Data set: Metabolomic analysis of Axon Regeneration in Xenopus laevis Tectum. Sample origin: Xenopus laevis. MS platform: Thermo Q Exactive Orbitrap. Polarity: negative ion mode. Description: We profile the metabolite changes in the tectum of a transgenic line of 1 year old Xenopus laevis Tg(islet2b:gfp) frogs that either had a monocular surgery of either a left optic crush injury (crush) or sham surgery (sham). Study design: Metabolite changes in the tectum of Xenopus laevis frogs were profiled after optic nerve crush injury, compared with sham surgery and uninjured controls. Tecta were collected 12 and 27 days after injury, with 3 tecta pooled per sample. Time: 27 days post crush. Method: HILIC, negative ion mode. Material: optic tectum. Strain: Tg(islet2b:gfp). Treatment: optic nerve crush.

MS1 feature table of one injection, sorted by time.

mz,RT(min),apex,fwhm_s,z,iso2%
146.9651,12.03,2.8e3,18,-,-
170.8325,12.03,2.2e3,18,-,-
270.0654,12.03,2.2e3,21,-,-
75.0075,12.03,2.0e3,9,-,-
232.1090,12.03,1.7e3,15,-,-
91.0059,12.03,1.4e3,9,-,-
114.9888,12.03,1.3e3,29,-,-
260.1407,12.03,1.3e3,12,-,-
126.8800,12.05,1.0e4,10,-,-
182.8961,12.05,6.7e3,10,-,-
209.8334,12.05,3.9e3,19,-,-
173.0844,12.05,3.6e3,10,-,-
123.9010,12.05,3.6e3,7,-,-
298.0967,12.05,2.9e3,22,-,-
238.8582,12.05,2.8e3,15,-,-
305.9635,12.05,2.7e3,9,-,-
159.8779,12.05,2.7e3,21,-,-
135.0749,12.05,2.6e3,13,-,-
284.0811,12.05,2.3e3,14,-,-
250.1118,12.05,2.2e3,16,-,-
157.8623,12.05,2.1e3,14,-,-
214.8797,12.05,2.0e3,20,-,-
332.9223,12.05,1.8e3,25,-,-
232.9147,12.05,1.5e3,10,-,-
208.9397,12.05,1.3e3,9,-,-
203.9469,12.09,6.0e3,9,-,-
248.8872,12.09,5.1e3,10,-,-
174.8643,12.09,4.7e3,14,-,-
789.4305,12.09,1.8e3,36,-,-
172.8672,12.10,3.0e4,4,-,-
204.9438,12.10,3.0e4,5,-,-
180.8991,12.10,2.2e4,9,-,-
174.9555,12.10,1.6e4,4,-,-
189.9311,12.10,1.2e4,8,-,-
146.9377,12.10,1.1e4,13,-,-
258.9162,12.10,9.1e3,14,-,-
194.9148,12.10,8.7e3,14,-,-
188.9713,12.10,7.1e3,15,-,-
272.9319,12.10,5.2e3,9,-,-
192.9284,12.10,4.7e3,12,-,-
179.9022,12.10,4.7e3,19,-,-
206.9442,12.10,4.4e3,8,-,-
196.9120,12.10,4.0e3,13,-,-
242.9436,12.10,3.7e3,6,-,-
166.9236,12.10,2.4e3,10,-,-
168.8748,12.10,2.2e3,14,-,-
384.9358,12.10,1.9e3,17,-,-
142.8957,12.10,1.6e3,14,-,-
144.9909,12.10,1.6e3,51,-,-
183.8478,12.10,1.5e3,14,-,-
129.0547,12.10,1.4e3,15,-,-
187.8601,12.12,1.2e4,4,-,-
68.9944,12.12,1.8e3,39,-,-
128.9320,12.12,1.5e3,17,-,-
256.9197,12.12,1.5e3,9,-,-
198.8080,12.16,4.1e3,8,-,-
190.9279,12.17,3.0e4,4,-,-
170.8702,12.17,2.6e4,4,-,-
172.8672,12.17,1.7e4,4,-,-
128.9586,12.17,1.2e4,3,-,-
184.8859,12.17,8.0e3,5,-,-
87.7101,12.19,1.3e3,12,-,-
789.4124,12.21,1.8e3,13,-,-
235.0836,12.26,3.6e4,5,1,-
187.8605,12.26,3.5e4,3,-,-
158.8459,12.26,3.0e4,3,-,-
189.8576,12.26,2.8e4,3,-,-
136.8621,12.26,2.6e4,4,-,-
204.9438,12.26,2.5e4,5,-,-
92.0058,12.26,2.2e4,4,-,-
172.8672,12.26,2.2e4,3,-,-
210.0614,12.26,1.9e4,5,-,-
128.9586,12.26,1.8e4,4,-,-
180.9725,12.26,1.7e4,5,-,-
166.8325,12.26,1.5e4,3,-,-
184.8859,12.26,1.3e4,6,-,-
136.8610,12.26,1.1e4,3,-,-
174.9554,12.26,1.1e4,6,-,-
186.8830,12.26,9.8e3,7,-,-
102.9557,12.26,8.7e3,4,-,-
93.0067,12.26,8.7e3,4,-,-
127.0003,12.26,8.5e3,3,-,-
119.0339,12.26,7.3e3,7,-,-
182.8962,12.26,6.8e3,6,-,-
248.8872,12.26,6.2e3,5,-,-
194.9882,12.26,5.6e3,4,-,-
179.9022,12.26,4.1e3,5,-,-
123.9010,12.26,3.8e3,4,-,-
138.8592,12.26,3.7e3,7,-,-
104.9527,12.26,3.7e3,6,-,-
94.9893,12.26,3.1e3,7,-,-
206.7889,12.26,1.3e3,26,-,-
255.8222,12.28,1.0e4,4,-,-
286.0813,12.28,8.8e3,5,-,-
257.8193,12.28,8.3e3,4,-,-
155.8733,12.28,6.6e3,4,-,-
221.8522,12.28,4.9e3,3,-,-
381.1604,12.28,4.6e3,4,-,-
188.8969,12.28,3.9e3,5,-,-
383.1576,12.28,1.7e3,17,-,-
203.7987,12.28,1.5e3,3,-,-
87.7162,12.37,1.4e3,5,-,-
190.9279,12.38,2.9e4,4,-,-
170.8701,12.38,2.3e4,4,-,-
128.9585,12.38,1.0e4,3,-,-
184.8858,12.38,7.6e3,7,-,-
93.0067,12.38,6.6e3,4,-,-
204.9437,12.45,3.7e4,5,-,-
136.8621,12.45,3.7e4,4,-,-
189.8575,12.45,3.5e4,4,-,-
172.8672,12.45,3.4e4,4,-,-
180.8990,12.45,2.8e4,4,-,-
128.9586,12.45,2.6e4,4,-,-
180.9725,12.45,2.5e4,4,-,-
166.8324,12.45,2.0e4,4,-,-
248.9606,12.45,1.8e4,4,-,-
174.9554,12.45,1.4e4,4,-,-
161.8417,12.45,1.4e4,4,-,-
127.0003,12.45,1.4e4,4,-,-
163.8387,12.45,1.4e4,4,-,-
189.9311,12.45,1.2e4,6,-,-
126.8800,12.45,1.0e4,13,-,-
146.9377,12.45,1.0e4,14,-,-
258.9160,12.45,9.6e3,10,-,-
218.9595,12.45,7.4e3,7,-,-
194.9882,12.45,7.2e3,4,-,-
316.9481,12.45,6.7e3,4,-,-
188.9712,12.45,6.3e3,6,-,-
107.9927,12.45,6.1e3,7,-,-
135.9700,12.45,6.1e3,4,-,-
262.9763,12.45,6.0e3,12,-,-
137.0081,12.45,5.8e3,10,-,-
193.8150,12.45,5.7e3,6,-,-
179.9022,12.45,5.4e3,12,-,-
129.9748,12.45,5.3e3,4,-,-
123.9010,12.45,5.2e3,12,-,-
188.9326,12.45,4.6e3,10,-,-
171.8704,12.45,4.5e3,14,-,-
330.9640,12.45,3.3e3,5,-,-
105.9593,12.45,2.9e3,15,-,-
238.8582,12.45,2.8e3,12,-,-
87.7174,12.45,2.3e3,16,-,-
146.9650,12.45,2.1e3,15,-,-
157.8712,12.45,1.8e3,8,-,-
196.8109,12.50,4.7e3,7,-,-
162.9816,12.50,2.4e3,8,-,-
116.9274,12.50,1.5e3,7,-,-
214.1346,12.52,5.2e3,9,-,-
200.8050,12.52,2.8e3,8,-,-
166.9148,12.52,1.8e3,18,-,-
789.4199,12.54,1.5e3,8,-,-
204.9437,12.56,3.1e4,3,-,-
172.8672,12.56,3.0e4,3,-,-
180.9724,12.56,2.7e4,4,-,-
180.8990,12.56,2.7e4,3,-,-
92.0058,12.56,2.6e4,3,-,-
163.8387,12.56,1.6e4,5,-,-
136.8610,12.56,1.4e4,5,-,-
127.0002,12.56,1.4e4,5,-,-
257.8193,12.56,1.2e4,6,-,-
255.8222,12.56,1.1e4,6,-,-
248.9605,12.56,1.1e4,5,-,-
174.9554,12.56,1.0e4,5,-,-
182.8961,12.56,9.4e3,5,-,-
119.0339,12.56,9.3e3,5,-,-
194.9148,12.56,9.3e3,16,-,-
93.0067,12.56,8.6e3,5,-,-
219.8551,12.56,8.3e3,6,-,-
258.9161,12.56,7.7e3,4,-,-
107.9927,12.56,7.6e3,5,-,-
203.9468,12.56,7.2e3,22,-,-
191.8546,12.56,7.2e3,8,-,-
155.8733,12.56,6.8e3,6,-,-
381.1603,12.56,6.5e3,6,-,-
316.9481,12.56,6.2e3,7,-,-
138.8592,12.56,6.0e3,6,-,-
198.8080,12.56,5.7e3,7,-,-
135.9700,12.56,5.7e3,5,-,-
209.8334,12.56,5.6e3,4,-,-
169.8732,12.56,5.6e3,12,-,-
186.1031,12.56,5.6e3,12,-,-
259.8163,12.56,5.3e3,7,-,-
200.1189,12.56,5.3e3,6,-,-
185.8651,12.56,5.1e3,10,-,-
148.0065,12.56,4.8e3,7,-,-
94.9239,12.56,4.8e3,7,-,-
264.9348,12.56,4.7e3,6,-,-
248.8870,12.56,4.4e3,4,-,-
206.9441,12.56,4.2e3,14,-,-
196.9466,12.56,4.2e3,6,-,-
159.8443,12.56,4.1e3,6,-,-
118.9297,12.56,3.9e3,4,-,-
421.2271,12.56,3.8e3,6,-,-
119.9459,12.56,2.9e3,6,-,-
130.9558,12.56,2.4e3,5,-,-
206.0125,12.56,2.4e3,14,-,-
236.0960,12.56,2.3e3,14,-,-
182.0220,12.56,2.1e3,13,-,-
210.8234,12.56,1.9e3,4,-,-
270.0654,12.56,1.8e3,14,-,-
